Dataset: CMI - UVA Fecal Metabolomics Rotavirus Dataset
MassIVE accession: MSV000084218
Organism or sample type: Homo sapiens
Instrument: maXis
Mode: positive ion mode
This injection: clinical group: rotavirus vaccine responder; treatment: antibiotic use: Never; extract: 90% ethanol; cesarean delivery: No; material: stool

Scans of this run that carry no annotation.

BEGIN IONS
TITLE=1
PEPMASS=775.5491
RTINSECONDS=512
693.993 100
175.137 61
186.125 58
447.288 46
563.384 39
117.091 39
505.339 34
233.180 34
737.509 33
215.149 31
561.365 30
390.264 30
155.983 26
244.923 25
621.427 25
736.039 23
101.098 21
387.261 19
755.548 19
772.679 19
679.455 18
245.950 18
175.994 17
88.074 17
371.245 17
411.825 17
157.122 16
241.805 16
356.281 16
371.104 16
579.981 16
210.919 16
180.999 16
203.041 16
204.092 16
372.110 15
END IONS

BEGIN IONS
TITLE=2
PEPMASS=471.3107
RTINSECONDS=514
471.312 100
395.247 16
299.953 6
323.352 5
139.072 5
206.195 5
387.154 5
93.071 5
157.064 5
324.000 5
312.268 4
163.061 4
368.197 4
99.081 4
177.092 4
158.095 4
295.176 4
151.116 4
422.434 4
123.044 3
212.137 3
409.321 3
268.056 3
350.850 3
225.017 3
273.006 3
185.012 3
261.094 3
174.991 3
116.076 3
213.048 3
430.393 3
223.092 3
149.996 2
105.033 2
186.002 2
END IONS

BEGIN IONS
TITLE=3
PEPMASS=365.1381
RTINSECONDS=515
365.141 100
288.793 16
150.087 14
196.104 13
180.878 12
305.120 12
177.166 11
293.128 11
233.922 11
149.026 11
215.123 11
220.116 10
83.084 10
116.951 10
138.052 10
201.001 10
207.103 10
318.105 9
363.183 9
177.089 8
279.117 7
117.067 5
END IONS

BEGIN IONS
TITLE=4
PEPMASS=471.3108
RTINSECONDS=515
471.313 100
216.101 18
137.012 17
199.008 17
311.150 16
132.106 16
136.122 16
315.176 16
149.062 15
287.912 15
379.797 15
135.116 15
189.128 15
349.192 15
168.996 14
95.083 14
154.986 13
332.301 13
284.815 13
316.182 12
97.062 12
109.066 12
179.000 12
163.000 12
227.148 12
399.808 12
151.073 11
165.021 11
302.818 11
316.809 11
386.149 11
341.161 10
395.245 10
456.784 9
458.133 9
189.065 9
END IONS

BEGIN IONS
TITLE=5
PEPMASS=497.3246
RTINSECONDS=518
497.327 100
115.965 8
189.034 6
495.317 5
407.681 5
231.062 5
248.780 5
271.106 5
149.087 4
171.105 4
279.908 4
426.804 4
205.121 4
377.193 4
181.071 4
189.096 4
125.002 4
279.144 4
480.362 4
123.116 4
281.091 4
451.769 4
479.331 4
191.055 3
494.224 3
495.264 3
477.818 3
165.087 3
494.310 3
286.189 3
365.791 3
256.918 3
216.801 3
280.869 2
338.807 2
475.396 2
END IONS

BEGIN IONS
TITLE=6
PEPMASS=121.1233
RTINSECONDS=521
106.065 100
98.997 73
103.956 65
105.068 63
109.021 63
118.076 23
END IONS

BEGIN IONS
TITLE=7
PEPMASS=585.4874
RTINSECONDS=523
585.484 100
395.371 12
137.061 11
303.236 9
263.235 9
583.328 8
373.226 7
97.065 7
173.115 6
360.024 6
101.096 6
239.999 6
477.695 6
303.296 6
320.913 6
564.573 6
165.092 5
444.196 5
151.111 5
121.066 5
125.020 5
251.092 5
350.718 5
581.379 5
125.095 5
299.141 5
300.151 5
313.096 5
509.719 5
148.063 5
251.178 5
211.091 5
221.108 5
277.213 5
308.228 5
85.070 4
END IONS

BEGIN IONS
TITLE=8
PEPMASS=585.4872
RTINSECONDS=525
585.484 100
583.474 8
167.142 8
265.149 7
327.288 6
202.823 6
133.067 6
243.019 6
307.157 6
147.060 5
316.931 5
175.148 5
89.058 5
150.098 5
99.045 5
278.196 5
133.089 5
164.095 5
296.275 5
233.193 5
151.033 4
303.229 4
311.143 4
311.292 4
417.197 4
426.085 4
132.994 4
219.131 4
583.536 4
149.131 4
155.006 4
181.090 4
189.070 4
286.069 4
566.711 4
163.119 4
END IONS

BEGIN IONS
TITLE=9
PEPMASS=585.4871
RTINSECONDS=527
585.485 100
121.101 9
583.468 8
313.282 6
193.132 6
300.996 6
311.286 6
582.368 5
123.044 5
137.102 5
305.252 5
186.018 5
109.073 5
190.899 5
414.351 4
582.444 4
147.123 4
280.236 4
352.232 4
155.083 4
410.969 4
123.067 4
549.593 4
565.577 4
265.254 3
255.183 3
267.231 3
353.193 3
167.109 3
245.939 3
280.117 3
281.192 3
565.446 3
583.511 3
276.938 3
311.150 3
END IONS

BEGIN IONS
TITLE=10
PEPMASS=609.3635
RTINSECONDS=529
609.363 100
355.263 16
268.300 15
337.251 11
309.285 10
607.532 10
110.105 9
271.156 9
81.072 8
116.061 8
126.058 8
308.888 8
137.104 8
179.966 8
205.159 8
161.089 7
319.674 7
135.120 7
163.148 7
87.046 6
121.101 6
207.132 6
374.095 6
587.278 6
202.122 6
208.000 6
269.310 6
313.216 6
353.330 6
550.866 6
79.052 6
117.090 6
322.816 6
197.091 5
213.118 5
119.085 5
END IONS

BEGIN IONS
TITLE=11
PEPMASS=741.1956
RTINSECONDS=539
299.064 100
359.028 47
262.254 43
149.045 40
281.051 37
167.058 32
117.092 29
355.073 29
175.138 26
233.175 24
301.066 23
503.110 22
147.064 20
429.082 20
415.041 19
239.090 18
267.001 17
225.044 17
306.279 17
326.965 16
108.087 13
724.572 13
248.989 12
505.109 12
349.254 12
344.985 11
99.076 11
417.018 10
432.080 10
342.030 9
285.012 9
307.278 8
342.994 8
430.109 8
360.032 8
221.092 8
END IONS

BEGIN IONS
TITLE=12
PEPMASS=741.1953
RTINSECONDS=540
299.065 100
167.056 49
149.047 40
117.092 38
359.030 35
239.095 32
281.054 29
225.044 27
503.107 25
415.044 25
300.065 25
429.089 25
147.067 24
326.970 23
301.060 22
355.071 20
265.021 18
283.034 16
344.972 16
356.071 16
115.075 14
226.046 14
175.135 14
430.091 13
191.001 13
416.033 13
544.520 12
91.060 12
360.034 12
361.033 12
221.088 12
240.103 10
207.032 9
250.967 9
227.020 9
342.998 8
END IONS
